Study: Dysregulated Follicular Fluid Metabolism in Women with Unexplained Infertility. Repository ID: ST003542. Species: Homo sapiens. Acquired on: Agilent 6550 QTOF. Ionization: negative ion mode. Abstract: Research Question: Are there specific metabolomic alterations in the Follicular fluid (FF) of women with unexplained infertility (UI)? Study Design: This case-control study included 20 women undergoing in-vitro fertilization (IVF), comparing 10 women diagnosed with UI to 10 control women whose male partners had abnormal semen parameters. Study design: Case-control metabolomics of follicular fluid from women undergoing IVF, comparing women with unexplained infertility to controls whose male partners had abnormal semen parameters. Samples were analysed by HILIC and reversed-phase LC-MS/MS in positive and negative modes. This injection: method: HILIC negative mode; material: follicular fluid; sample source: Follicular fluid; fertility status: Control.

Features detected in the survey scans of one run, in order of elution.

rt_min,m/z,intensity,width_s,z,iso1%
3.13,637.006,8.4e2,48,-,-
3.13,645.012,8.3e2,48,-,-
3.24,516.311,1.5e3,37,-,-
3.24,493.376,1.3e3,73,-,-
3.24,547.426,1.0e3,38,-,-
3.24,578.477,9.8e2,64,-,-
3.24,309.114,9.7e2,28,-,-
3.24,579.488,9.4e2,41,-,-
3.24,632.250,9.3e2,49,-,-
3.24,465.346,8.7e2,25,-,-
3.24,193.051,8.6e2,34,-,-
3.30,933.010,1.2e3,39,-,-
3.30,639.003,9.9e2,40,-,-
3.30,780.996,8.5e2,47,-,-
3.30,367.234,8.0e2,35,-,-
3.40,467.365,1.3e3,66,-,-
3.40,250.034,1.2e3,90,-,-
3.40,346.083,1.2e3,67,-,-
3.40,400.123,1.1e3,68,-,-
3.40,143.031,9.9e2,82,-,-
3.40,329.087,8.6e2,54,-,-
3.40,414.138,8.5e2,49,-,-
3.47,519.395,1.5e3,95,-,-
3.47,123.898,1.3e3,58,-,-
3.47,429.258,1.2e3,24,-,-
3.47,242.982,9.1e2,68,-,-
3.57,359.094,1.3e3,63,-,-
3.57,443.304,1.2e3,19,-,-
3.57,627.548,1.1e3,39,-,-
3.57,598.459,1.0e3,80,-,-
3.57,288.060,1.0e3,77,-,-
3.57,479.283,8.1e2,29,-,-
3.64,461.275,1.5e3,20,-,-
3.64,418.115,1.2e3,63,-,-
3.64,136.888,1.1e3,67,-,-
3.64,136.859,9.3e2,57,-,-
3.64,707.010,8.6e2,35,-,-
3.72,425.083,1.1e3,53,-,-
3.72,641.010,1.0e3,76,-,-
3.72,388.124,9.7e2,58,-,-
3.80,660.341,1.3e3,19,-,-
3.80,573.266,1.2e3,77,-,-
3.80,719.500,1.2e3,29,-,-
3.80,399.213,1.1e3,24,-,-
3.80,116.925,1.0e3,58,-,-
3.80,177.035,9.4e2,43,-,-
3.89,580.956,1.5e3,24,-,-
3.89,747.004,1.3e3,75,-,-
3.89,309.112,1.3e3,39,-,-
3.89,945.018,1.1e3,58,-,-
3.89,663.001,9.6e2,87,-,-
3.96,483.280,1.2e3,24,-,-
3.96,487.156,1.0e3,54,-,-
3.96,599.000,9.0e2,54,-,-
4.04,265.089,1.4e3,134,-,-
4.04,689.004,1.2e3,56,-,-
4.04,665.011,1.2e3,86,-,-
4.04,645.003,1.1e3,68,-,-
4.04,711.005,1.1e3,33,-,-
4.04,291.095,1.1e3,72,-,-
4.04,653.005,9.6e2,88,-,-
4.04,647.007,8.9e2,63,-,-
4.12,847.017,1.5e3,139,-,-
4.12,841.010,1.3e3,48,-,-
4.12,489.269,1.3e3,33,-,-
4.12,805.015,1.3e3,111,-,-
4.12,815.013,1.2e3,137,-,-
4.12,857.017,1.2e3,112,-,-
4.12,753.010,1.1e3,52,-,-
4.12,793.011,1.1e3,81,-,-
4.12,337.198,1.0e3,113,-,-
4.12,898.569,9.1e2,28,-,-
4.12,532.916,9.1e2,38,-,-
4.19,963.542,1.3e3,38,-,-
4.19,619.006,1.1e3,58,-,-
4.19,856.022,1.0e3,49,-,-
4.19,627.005,1.0e3,81,-,-
4.19,581.000,9.6e2,54,-,-
4.19,657.005,9.4e2,44,-,-
4.28,921.559,1.5e3,38,-,-
4.28,923.024,1.4e3,117,-,-
4.28,953.032,1.3e3,28,-,-
4.28,861.017,1.3e3,52,-,-
4.28,777.011,1.2e3,146,-,-
4.28,923.563,1.1e3,47,-,-
4.28,677.015,1.0e3,41,-,-
4.28,116.992,1.0e3,39,-,-
4.28,581.514,1.0e3,18,-,-
4.28,938.027,9.5e2,49,-,-
4.28,936.026,9.2e2,25,-,-
4.28,881.568,9.1e2,39,-,-
4.37,871.666,1.5e3,36,-,-
4.37,808.497,1.3e3,28,-,-
4.37,727.005,1.2e3,52,-,-
4.37,740.003,9.2e2,46,-,-
4.37,830.019,9.1e2,54,-,-
4.37,874.034,8.2e2,38,-,-
4.43,798.021,9.5e2,31,-,-
4.51,933.021,1.5e3,73,-,-
4.51,978.031,1.0e3,28,-,-
